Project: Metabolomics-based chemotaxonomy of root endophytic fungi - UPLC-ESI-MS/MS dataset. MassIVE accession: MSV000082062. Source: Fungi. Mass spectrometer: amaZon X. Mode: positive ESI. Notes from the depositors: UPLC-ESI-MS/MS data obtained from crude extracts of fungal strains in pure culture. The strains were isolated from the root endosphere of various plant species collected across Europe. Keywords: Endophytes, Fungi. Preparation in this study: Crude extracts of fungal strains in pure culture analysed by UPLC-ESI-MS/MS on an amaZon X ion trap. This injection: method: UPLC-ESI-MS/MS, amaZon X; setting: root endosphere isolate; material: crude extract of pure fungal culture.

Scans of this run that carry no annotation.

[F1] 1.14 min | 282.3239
mz:109.061; int:19 | mz:111.014; int:6 | mz:121.091; int:13 | mz:123.117; int:15 | mz:128.091; int:9 | mz:135.109; int:20 | mz:137.049; int:8 | mz:139.015; int:10 | mz:149.167; int:39 | mz:151.164; int:6 | mz:161.042; int:6 | mz:163.059; int:21 | mz:177.109; int:12 | mz:179.988; int:24 | mz:182.054; int:13 | mz:191.124; int:21 | mz:195.153; int:12 | mz:197.019; int:7 | mz:205.104; int:44 | mz:211.064; int:6 | mz:212.100; int:7 | mz:220.089; int:9 | mz:221.931; int:10 | mz:241.760; int:6 | mz:245.181; int:17 | mz:247.259; int:99 | mz:248.194; int:10 | mz:249.038; int:36 | mz:249.949; int:14 | mz:262.089; int:6 | mz:263.121; int:38 | mz:263.849; int:7 | mz:264.170; int:8 | mz:265.227; int:100 | mz:265.888; int:9 | mz:266.214; int:9

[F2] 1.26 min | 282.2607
mz:100.036; int:4 | mz:107.108; int:6 | mz:109.130; int:7 | mz:121.104; int:13 | mz:128.070; int:5 | mz:135.103; int:26 | mz:136.039; int:6 | mz:137.057; int:8 | mz:142.101; int:5 | mz:149.107; int:18 | mz:157.042; int:4 | mz:161.108; int:4 | mz:163.135; int:11 | mz:165.178; int:4 | mz:177.124; int:11 | mz:180.025; int:18 | mz:181.083; int:5 | mz:184.153; int:5 | mz:191.148; int:12 | mz:205.037; int:23 | mz:206.008; int:9 | mz:220.020; int:8 | mz:221.014; int:7 | mz:221.980; int:13 | mz:226.162; int:4 | mz:240.273; int:4 | mz:247.188; int:100 | mz:248.141; int:17 | mz:248.982; int:23 | mz:250.059; int:8 | mz:262.904; int:6 | mz:263.124; int:22 | mz:263.980; int:20 | mz:265.192; int:100 | mz:265.847; int:20 | mz:266.259; int:15

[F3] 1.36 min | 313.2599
mz:109.065; int:100 | mz:111.057; int:18 | mz:137.123; int:41 | mz:139.073; int:19 | mz:159.022; int:26 | mz:173.866; int:22 | mz:190.835; int:24 | mz:198.147; int:22 | mz:201.116; int:16 | mz:208.053; int:22 | mz:219.242; int:36 | mz:221.172; int:19 | mz:237.179; int:62 | mz:238.972; int:21 | mz:239.183; int:25 | mz:239.903; int:42 | mz:248.178; int:19 | mz:252.099; int:31 | mz:253.131; int:40 | mz:253.946; int:35 | mz:257.218; int:52 | mz:263.147; int:20 | mz:265.928; int:23 | mz:268.016; int:30 | mz:269.023; int:16 | mz:287.242; int:49 | mz:291.112; int:21 | mz:293.137; int:93 | mz:294.110; int:34 | mz:294.315; int:29 | mz:294.795; int:24 | mz:295.111; int:19 | mz:295.333; int:22 | mz:296.190; int:23 | mz:297.233; int:44 | mz:298.899; int:19

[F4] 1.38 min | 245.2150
mz:102.053; int:8 | mz:118.114; int:5 | mz:119.021; int:5 | mz:120.028; int:90 | mz:121.111; int:6 | mz:132.955; int:5 | mz:149.959; int:15 | mz:152.834; int:17 | mz:159.015; int:6 | mz:186.928; int:4 | mz:197.116; int:4 | mz:199.969; int:17 | mz:201.046; int:9 | mz:203.824; int:11 | mz:215.084; int:5 | mz:216.053; int:4 | mz:217.085; int:100 | mz:223.246; int:3 | mz:223.803; int:5 | mz:224.998; int:10 | mz:225.886; int:11 | mz:226.150; int:7 | mz:226.945; int:34 | mz:227.804; int:5 | mz:228.066; int:11 | mz:228.901; int:15 | mz:241.897; int:3 | mz:243.109; int:3

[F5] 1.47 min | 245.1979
mz:102.084; int:14 | mz:109.080; int:15 | mz:112.084; int:7 | mz:114.928; int:8 | mz:120.066; int:100 | mz:122.932; int:12 | mz:147.035; int:41 | mz:158.022; int:7 | mz:159.084; int:8 | mz:172.959; int:23 | mz:182.971; int:10 | mz:188.865; int:9 | mz:197.241; int:16 | mz:198.116; int:16 | mz:199.052; int:16 | mz:199.920; int:15 | mz:201.149; int:11 | mz:201.927; int:10 | mz:203.022; int:9 | mz:206.897; int:22 | mz:207.182; int:14 | mz:215.006; int:17 | mz:217.094; int:90 | mz:221.959; int:14 | mz:224.966; int:10 | mz:225.788; int:10 | mz:227.065; int:22 | mz:227.812; int:14 | mz:229.022; int:9 | mz:230.935; int:7 | mz:238.992; int:11

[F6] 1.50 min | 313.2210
mz:103.061; int:8 | mz:121.163; int:25 | mz:122.881; int:10 | mz:123.126; int:24 | mz:125.035; int:34 | mz:135.035; int:30 | mz:137.079; int:15 | mz:144.022; int:8 | mz:150.115; int:8 | mz:162.959; int:8 | mz:172.932; int:9 | mz:197.112; int:10 | mz:205.165; int:31 | mz:209.111; int:11 | mz:219.022; int:18 | mz:221.084; int:15 | mz:239.173; int:36 | mz:240.089; int:14 | mz:251.859; int:13 | mz:252.844; int:21 | mz:253.212; int:11 | mz:257.161; int:100 | mz:258.071; int:9 | mz:267.022; int:17 | mz:277.247; int:8 | mz:281.072; int:10 | mz:282.241; int:11 | mz:284.179; int:14 | mz:290.274; int:20 | mz:292.943; int:77 | mz:293.311; int:70 | mz:294.317; int:25 | mz:295.209; int:10 | mz:296.023; int:18

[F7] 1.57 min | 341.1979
mz:109.096; int:39 | mz:165.115; int:12 | mz:175.048; int:16 | mz:179.055; int:13 | mz:197.143; int:17 | mz:205.178; int:11 | mz:214.959; int:12 | mz:241.022; int:13 | mz:241.834; int:23 | mz:253.921; int:11 | mz:264.022; int:12 | mz:265.207; int:18 | mz:267.059; int:11 | mz:280.962; int:28 | mz:282.270; int:100 | mz:285.211; int:14 | mz:286.249; int:25 | mz:296.303; int:13 | mz:297.224; int:23 | mz:298.369; int:14 | mz:298.950; int:12 | mz:304.803; int:13 | mz:305.772; int:12 | mz:309.056; int:10 | mz:311.848; int:21 | mz:312.093; int:45 | mz:313.157; int:18 | mz:319.730; int:13 | mz:321.899; int:14 | mz:322.260; int:54 | mz:322.935; int:19 | mz:323.208; int:10 | mz:323.934; int:17 | mz:325.086; int:13 | mz:331.873; int:10 | mz:338.819; int:10

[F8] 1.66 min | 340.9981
mz:104.991; int:26 | mz:108.843; int:16 | mz:109.064; int:30 | mz:111.055; int:14 | mz:123.027; int:11 | mz:144.147; int:13 | mz:149.116; int:30 | mz:167.928; int:16 | mz:191.210; int:16 | mz:196.116; int:14 | mz:227.086; int:19 | mz:236.135; int:13 | mz:265.171; int:26 | mz:280.955; int:75 | mz:283.022; int:12 | mz:284.179; int:14 | mz:293.742; int:21 | mz:298.770; int:14 | mz:304.310; int:20 | mz:305.178; int:11 | mz:306.915; int:12 | mz:312.111; int:100 | mz:314.131; int:29 | mz:319.057; int:14 | mz:320.928; int:12 | mz:321.234; int:60 | mz:322.271; int:62 | mz:322.720; int:11 | mz:322.934; int:11 | mz:323.187; int:22 | mz:323.991; int:25 | mz:329.136; int:13 | mz:336.712; int:14 | mz:337.840; int:11

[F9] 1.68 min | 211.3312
mz:110.106; int:15 | mz:110.925; int:9 | mz:131.174; int:5 | mz:138.053; int:41 | mz:140.065; int:54 | mz:145.928; int:72 | mz:163.116; int:28 | mz:172.959; int:36 | mz:176.053; int:100 | mz:177.208; int:13 | mz:182.084; int:17 | mz:183.053; int:39 | mz:191.014; int:90 | mz:191.213; int:46 | mz:191.849; int:55 | mz:193.060; int:38 | mz:194.043; int:49 | mz:207.036; int:7

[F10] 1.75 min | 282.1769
mz:104.996; int:5 | mz:107.129; int:5 | mz:109.035; int:8 | mz:111.076; int:5 | mz:121.046; int:5 | mz:128.019; int:5 | mz:135.096; int:14 | mz:137.070; int:5 | mz:149.041; int:19 | mz:150.174; int:5 | mz:156.083; int:6 | mz:163.132; int:10 | mz:165.163; int:7 | mz:177.092; int:6 | mz:180.011; int:19 | mz:181.100; int:4 | mz:191.202; int:10 | mz:198.160; int:5 | mz:205.019; int:31 | mz:209.178; int:4 | mz:220.038; int:13 | mz:221.053; int:13 | mz:221.907; int:4 | mz:230.987; int:4 | mz:235.003; int:6 | mz:240.195; int:4 | mz:244.952; int:6 | mz:245.204; int:9 | mz:247.207; int:100 | mz:248.179; int:12 | mz:249.008; int:25 | mz:250.007; int:7 | mz:263.179; int:25 | mz:264.128; int:7 | mz:265.230; int:66 | mz:266.242; int:9

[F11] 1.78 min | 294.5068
mz:143.085; int:9 | mz:162.897; int:29 | mz:179.991; int:15 | mz:180.989; int:20 | mz:194.960; int:13 | mz:204.053; int:10 | mz:224.141; int:16 | mz:235.058; int:28 | mz:245.897; int:14 | mz:247.037; int:13 | mz:247.955; int:23 | mz:248.991; int:12 | mz:249.740; int:10 | mz:256.929; int:19 | mz:257.893; int:19 | mz:258.741; int:9 | mz:259.183; int:23 | mz:260.209; int:20 | mz:263.021; int:9 | mz:263.276; int:15 | mz:264.929; int:11 | mz:267.027; int:9 | mz:271.723; int:13 | mz:274.937; int:24 | mz:275.177; int:18 | mz:276.181; int:16 | mz:277.119; int:100 | mz:277.944; int:36 | mz:279.897; int:37

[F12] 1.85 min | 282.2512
mz:107.107; int:10 | mz:109.057; int:8 | mz:111.117; int:9 | mz:114.105; int:6 | mz:120.986; int:5 | mz:121.154; int:5 | mz:123.062; int:8 | mz:125.013; int:7 | mz:135.175; int:19 | mz:137.148; int:13 | mz:140.978; int:5 | mz:149.036; int:14 | mz:163.112; int:17 | mz:167.043; int:4 | mz:177.011; int:8 | mz:179.184; int:6 | mz:180.036; int:10 | mz:182.041; int:5 | mz:190.978; int:4 | mz:205.070; int:26 | mz:206.037; int:12 | mz:212.172; int:5 | mz:219.973; int:8 | mz:220.999; int:4 | mz:222.019; int:8 | mz:245.160; int:5 | mz:246.183; int:6 | mz:247.176; int:100 | mz:248.198; int:16 | mz:248.977; int:23 | mz:250.029; int:7 | mz:254.039; int:4 | mz:263.087; int:42 | mz:264.020; int:7 | mz:265.221; int:73 | mz:266.111; int:8

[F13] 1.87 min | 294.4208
mz:105.015; int:28 | mz:113.897; int:30 | mz:115.022; int:32 | mz:137.021; int:16 | mz:154.053; int:24 | mz:168.147; int:33 | mz:174.991; int:14 | mz:182.116; int:37 | mz:185.991; int:14 | mz:203.965; int:14 | mz:210.083; int:38 | mz:217.116; int:23 | mz:218.120; int:13 | mz:231.897; int:13 | mz:233.147; int:13 | mz:238.112; int:21 | mz:246.803; int:22 | mz:249.084; int:19 | mz:252.174; int:26 | mz:252.834; int:18 | mz:257.994; int:19 | mz:258.748; int:13 | mz:259.270; int:22 | mz:262.991; int:34 | mz:267.115; int:47 | mz:270.749; int:27 | mz:273.150; int:33 | mz:274.864; int:13 | mz:275.078; int:29 | mz:275.998; int:56 | mz:276.854; int:100 | mz:277.120; int:52 | mz:277.263; int:40 | mz:281.710; int:16 | mz:291.782; int:33 | mz:292.824; int:21

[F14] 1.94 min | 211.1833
mz:111.047; int:3 | mz:137.959; int:26 | mz:149.018; int:10 | mz:149.958; int:9 | mz:150.895; int:8 | mz:158.116; int:17 | mz:168.928; int:22 | mz:172.835; int:11 | mz:176.892; int:4 | mz:182.968; int:10 | mz:183.134; int:24 | mz:190.959; int:51 | mz:191.893; int:100

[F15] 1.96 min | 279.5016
mz:108.137; int:15 | mz:117.146; int:14 | mz:123.085; int:20 | mz:133.084; int:11 | mz:134.932; int:28 | mz:136.054; int:13 | mz:145.115; int:11 | mz:147.178; int:14 | mz:149.028; int:100 | mz:155.896; int:13 | mz:159.026; int:17 | mz:161.091; int:16 | mz:164.022; int:11 | mz:173.053; int:19 | mz:180.064; int:39 | mz:186.047; int:11 | mz:192.022; int:20 | mz:198.149; int:11 | mz:205.087; int:20 | mz:206.003; int:19 | mz:208.048; int:25 | mz:209.043; int:23 | mz:214.142; int:12 | mz:214.991; int:14 | mz:219.020; int:79 | mz:219.993; int:40 | mz:242.778; int:24 | mz:243.166; int:30 | mz:245.173; int:11 | mz:249.073; int:39 | mz:257.053; int:12 | mz:258.123; int:15 | mz:260.150; int:24 | mz:261.099; int:19 | mz:262.228; int:18 | mz:268.165; int:15

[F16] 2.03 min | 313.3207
mz:109.106; int:96 | mz:111.071; int:64 | mz:123.111; int:79 | mz:124.022; int:20 | mz:125.032; int:86 | mz:139.022; int:34 | mz:152.022; int:20 | mz:172.220; int:57 | mz:185.084; int:40 | mz:186.209; int:21 | mz:193.209; int:21 | mz:236.022; int:43 | mz:237.185; int:39 | mz:238.983; int:36 | mz:251.774; int:49 | mz:251.955; int:22 | mz:252.903; int:37 | mz:256.148; int:21 | mz:257.221; int:97 | mz:259.005; int:34 | mz:268.803; int:24 | mz:276.189; int:20 | mz:277.240; int:23 | mz:280.022; int:21 | mz:289.928; int:28 | mz:292.951; int:47 | mz:293.155; int:26 | mz:294.050; int:100 | mz:294.936; int:46 | mz:296.034; int:39 | mz:296.314; int:41 | mz:310.053; int:22 | mz:311.178; int:21

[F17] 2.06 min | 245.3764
mz:111.052; int:7 | mz:120.083; int:99 | mz:121.079; int:23 | mz:132.140; int:20 | mz:147.043; int:9 | mz:163.147; int:15 | mz:166.101; int:16 | mz:170.084; int:7 | mz:172.179; int:21 | mz:173.115; int:8 | mz:175.084; int:7 | mz:185.810; int:10 | mz:198.209; int:10 | mz:198.934; int:16 | mz:203.060; int:18 | mz:203.918; int:25 | mz:208.018; int:7 | mz:210.834; int:10 | mz:212.078; int:40 | mz:213.749; int:12 | mz:215.197; int:19 | mz:217.040; int:100 | mz:218.085; int:11 | mz:222.082; int:8 | mz:222.855; int:5 | mz:224.990; int:10 | mz:226.092; int:18 | mz:227.077; int:49 | mz:227.835; int:61 | mz:228.900; int:8 | mz:239.161; int:11 | mz:243.178; int:14

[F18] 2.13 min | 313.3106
mz:101.053; int:15 | mz:103.054; int:37 | mz:109.082; int:100 | mz:126.147; int:14 | mz:127.084; int:13 | mz:129.065; int:20 | mz:135.148; int:22 | mz:136.029; int:21 | mz:143.047; int:24 | mz:151.027; int:37 | mz:177.115; int:33 | mz:183.116; int:35 | mz:206.209; int:23 | mz:206.996; int:24 | mz:240.241; int:21 | mz:247.053; int:13 | mz:255.125; int:45 | mz:257.196; int:34 | mz:271.229; int:37 | mz:271.929; int:14 | mz:273.051; int:14 | mz:278.016; int:28 | mz:282.057; int:15 | mz:288.899; int:14 | mz:293.171; int:24 | mz:294.161; int:52 | mz:294.831; int:19 | mz:295.048; int:31 | mz:295.221; int:15 | mz:296.991; int:23 | mz:298.240; int:19 | mz:309.772; int:18

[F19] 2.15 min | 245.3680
mz:102.990; int:7 | mz:118.087; int:9 | mz:120.077; int:100 | mz:131.143; int:17 | mz:132.927; int:7 | mz:145.095; int:6 | mz:154.053; int:11 | mz:160.990; int:11 | mz:163.022; int:10 | mz:166.897; int:8 | mz:183.001; int:15 | mz:183.928; int:10 | mz:184.216; int:7 | mz:185.024; int:8 | mz:185.959; int:13 | mz:188.991; int:5 | mz:198.054; int:8 | mz:203.115; int:6 | mz:203.834; int:9 | mz:211.854; int:11 | mz:212.122; int:7 | mz:212.245; int:6 | mz:215.115; int:10 | mz:215.991; int:7 | mz:217.072; int:90 | mz:225.992; int:9 | mz:226.993; int:17 | mz:227.877; int:14 | mz:229.050; int:22 | mz:243.116; int:19 | mz:243.792; int:21

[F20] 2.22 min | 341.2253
mz:103.136; int:24 | mz:116.959; int:18 | mz:127.038; int:19 | mz:132.959; int:14 | mz:138.128; int:20 | mz:151.154; int:31 | mz:163.110; int:31 | mz:175.053; int:17 | mz:179.116; int:19 | mz:194.107; int:40 | mz:195.085; int:19 | mz:199.150; int:32 | mz:201.084; int:31 | mz:208.057; int:15 | mz:247.121; int:24 | mz:279.178; int:23 | mz:281.021; int:78 | mz:282.088; int:100 | mz:282.316; int:91 | mz:283.144; int:19 | mz:284.843; int:22 | mz:285.256; int:63 | mz:286.116; int:20 | mz:294.165; int:14 | mz:304.241; int:28 | mz:312.229; int:29 | mz:312.994; int:20 | mz:313.960; int:25 | mz:314.296; int:30 | mz:320.679; int:28 | mz:322.290; int:38 | mz:323.029; int:31 | mz:323.260; int:76 | mz:323.901; int:41 | mz:335.654; int:23 | mz:336.133; int:14

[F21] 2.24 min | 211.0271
mz:105.053; int:47 | mz:133.022; int:42 | mz:135.959; int:35 | mz:138.029; int:39 | mz:138.184; int:31 | mz:140.959; int:45 | mz:148.959; int:50 | mz:150.897; int:24 | mz:151.177; int:21 | mz:163.178; int:18 | mz:175.021; int:17 | mz:179.022; int:20 | mz:181.071; int:100 | mz:182.053; int:27 | mz:183.136; int:28 | mz:191.811; int:61 | mz:211.023; int:16

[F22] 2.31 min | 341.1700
mz:111.104; int:21 | mz:123.109; int:100 | mz:135.988; int:21 | mz:160.116; int:23 | mz:161.114; int:28 | mz:201.147; int:24 | mz:223.023; int:26 | mz:225.053; int:23 | mz:233.959; int:29 | mz:243.086; int:27 | mz:247.180; int:39 | mz:265.297; int:22 | mz:267.208; int:29 | mz:281.053; int:86 | mz:281.958; int:95 | mz:282.273; int:73 | mz:285.293; int:41 | mz:286.115; int:37 | mz:294.918; int:31 | mz:296.772; int:22 | mz:303.993; int:24 | mz:304.338; int:23 | mz:304.896; int:21 | mz:310.241; int:36 | mz:312.020; int:47 | mz:313.159; int:32 | mz:317.836; int:21 | mz:319.679; int:37 | mz:320.184; int:19 | mz:322.118; int:56 | mz:323.010; int:20 | mz:323.999; int:58 | mz:325.158; int:95 | mz:326.960; int:26

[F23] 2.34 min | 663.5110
mz:220.053; int:4 | mz:360.774; int:3 | mz:419.865; int:3 | mz:495.215; int:26 | mz:496.185; int:19 | mz:547.397; int:5 | mz:549.371; int:8 | mz:550.492; int:5 | mz:551.298; int:100 | mz:552.267; int:30 | mz:553.228; int:8 | mz:563.494; int:4 | mz:591.709; int:4 | mz:594.120; int:3 | mz:598.366; int:4 | mz:599.554; int:4 | mz:601.806; int:4 | mz:602.551; int:3 | mz:602.995; int:3 | mz:603.551; int:4 | mz:607.328; int:88 | mz:607.597; int:16 | mz:608.284; int:24 | mz:608.454; int:6 | mz:609.304; int:4 | mz:616.885; int:4 | mz:625.638; int:3 | mz:626.030; int:4 | mz:628.737; int:3 | mz:628.960; int:5 | mz:639.586; int:3 | mz:640.454; int:4 | mz:645.621; int:6 | mz:647.425; int:3 | mz:648.948; int:6 | mz:660.930; int:3

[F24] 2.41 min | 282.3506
mz:111.055; int:5 | mz:122.949; int:4 | mz:123.154; int:5 | mz:125.095; int:5 | mz:133.099; int:5 | mz:135.111; int:12 | mz:137.006; int:7 | mz:149.091; int:21 | mz:151.103; int:7 | mz:156.058; int:6 | mz:157.054; int:11 | mz:163.159; int:23 | mz:165.087; int:5 | mz:177.053; int:5 | mz:180.136; int:4 | mz:184.129; int:7 | mz:189.179; int:5 | mz:191.195; int:5 | mz:193.171; int:5 | mz:198.042; int:6 | mz:205.024; int:8 | mz:209.188; int:4 | mz:220.049; int:5 | mz:221.922; int:4 | mz:226.159; int:9 | mz:240.805; int:5 | mz:245.089; int:10 | mz:247.195; int:100 | mz:248.237; int:19 | mz:249.049; int:17 | mz:251.056; int:4 | mz:263.197; int:20 | mz:263.809; int:4 | mz:264.897; int:14 | mz:265.209; int:75 | mz:266.208; int:10

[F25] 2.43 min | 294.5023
mz:109.112; int:30 | mz:111.928; int:17 | mz:119.049; int:16 | mz:123.053; int:27 | mz:140.082; int:17 | mz:143.084; int:37 | mz:159.959; int:34 | mz:161.154; int:30 | mz:168.991; int:21 | mz:171.084; int:39 | mz:181.147; int:15 | mz:205.141; int:25 | mz:210.037; int:30 | mz:210.183; int:26 | mz:212.178; int:15 | mz:216.960; int:29 | mz:224.147; int:30 | mz:228.959; int:26 | mz:231.052; int:29 | mz:235.053; int:36 | mz:236.959; int:28 | mz:250.059; int:35 | mz:253.844; int:25 | mz:258.023; int:17 | mz:263.992; int:39 | mz:265.097; int:37 | mz:265.889; int:20 | mz:270.787; int:43 | mz:271.737; int:58 | mz:273.865; int:18 | mz:275.122; int:93 | mz:275.862; int:14 | mz:276.049; int:100 | mz:277.074; int:20 | mz:278.240; int:15 | mz:292.210; int:19

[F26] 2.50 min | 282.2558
mz:111.063; int:8 | mz:120.993; int:8 | mz:123.123; int:10 | mz:133.066; int:7 | mz:135.071; int:13 | mz:137.106; int:11 | mz:139.166; int:6 | mz:142.083; int:5 | mz:149.042; int:22 | mz:163.112; int:22 | mz:165.165; int:7 | mz:166.095; int:5 | mz:170.075; int:6 | mz:177.136; int:10 | mz:179.981; int:13 | mz:180.181; int:6 | mz:196.205; int:4 | mz:198.235; int:6 | mz:203.095; int:5 | mz:205.007; int:27 | mz:206.035; int:6 | mz:220.020; int:7 | mz:221.062; int:10 | mz:222.150; int:5 | mz:223.189; int:5 | mz:231.009; int:6 | mz:245.139; int:9 | mz:247.190; int:73 | mz:248.143; int:12 | mz:249.021; int:31 | mz:254.193; int:5 | mz:262.916; int:8 | mz:263.196; int:17 | mz:264.135; int:10 | mz:265.221; int:100 | mz:266.259; int:10

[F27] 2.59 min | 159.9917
mz:100.050; int:14 | mz:107.026; int:24 | mz:107.912; int:8 | mz:114.845; int:8 | mz:115.087; int:3 | mz:128.958; int:4 | mz:139.942; int:20 | mz:140.167; int:3 | mz:140.991; int:19 | mz:141.898; int:100 | mz:149.832; int:6

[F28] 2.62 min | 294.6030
mz:100.090; int:33 | mz:114.024; int:29 | mz:133.022; int:33 | mz:143.008; int:85 | mz:149.074; int:67 | mz:153.022; int:46 | mz:159.118; int:21 | mz:163.084; int:23 | mz:169.097; int:47 | mz:178.870; int:35 | mz:185.975; int:95 | mz:191.085; int:31 | mz:192.053; int:19 | mz:197.865; int:20 | mz:202.982; int:31 | mz:216.991; int:29 | mz:220.965; int:20 | mz:223.028; int:20 | mz:231.084; int:36 | mz:232.987; int:73 | mz:237.053; int:30 | mz:238.243; int:43 | mz:256.804; int:45 | mz:257.902; int:22 | mz:263.931; int:26 | mz:265.241; int:47 | mz:266.185; int:29 | mz:271.797; int:30 | mz:272.903; int:35 | mz:274.803; int:31 | mz:275.152; int:100 | mz:275.915; int:57 | mz:276.190; int:36 | mz:276.985; int:71 | mz:277.772; int:33 | mz:278.774; int:19

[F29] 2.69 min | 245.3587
mz:120.112; int:100 | mz:121.053; int:5 | mz:125.147; int:5 | mz:147.084; int:6 | mz:148.959; int:14 | mz:161.125; int:7 | mz:180.945; int:10 | mz:184.990; int:5 | mz:197.992; int:20 | mz:198.163; int:4 | mz:199.012; int:17 | mz:200.053; int:8 | mz:200.928; int:8 | mz:201.804; int:7 | mz:202.804; int:5 | mz:203.059; int:6 | mz:203.776; int:16 | mz:208.835; int:7 | mz:215.022; int:10 | mz:217.041; int:84 | mz:221.865; int:5 | mz:222.865; int:3 | mz:224.991; int:10 | mz:225.258; int:3 | mz:226.022; int:14 | mz:227.034; int:9 | mz:227.879; int:8 | mz:229.000; int:10 | mz:229.930; int:10 | mz:243.803; int:8

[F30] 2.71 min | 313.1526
mz:109.078; int:100 | mz:110.991; int:46 | mz:121.025; int:23 | mz:123.146; int:44 | mz:124.897; int:38 | mz:149.083; int:24 | mz:165.178; int:34 | mz:166.991; int:50 | mz:169.022; int:22 | mz:177.049; int:34 | mz:183.898; int:44 | mz:195.147; int:32 | mz:212.928; int:36 | mz:219.204; int:49 | mz:237.119; int:40 | mz:237.272; int:27 | mz:238.978; int:31 | mz:251.869; int:35 | mz:253.985; int:98 | mz:255.084; int:27 | mz:257.233; int:75 | mz:275.712; int:53 | mz:275.859; int:30 | mz:277.209; int:28 | mz:285.351; int:27 | mz:287.178; int:29 | mz:287.715; int:40 | mz:292.978; int:74 | mz:293.197; int:80 | mz:293.687; int:35 | mz:294.198; int:28 | mz:296.059; int:35 | mz:296.225; int:21 | mz:297.314; int:47
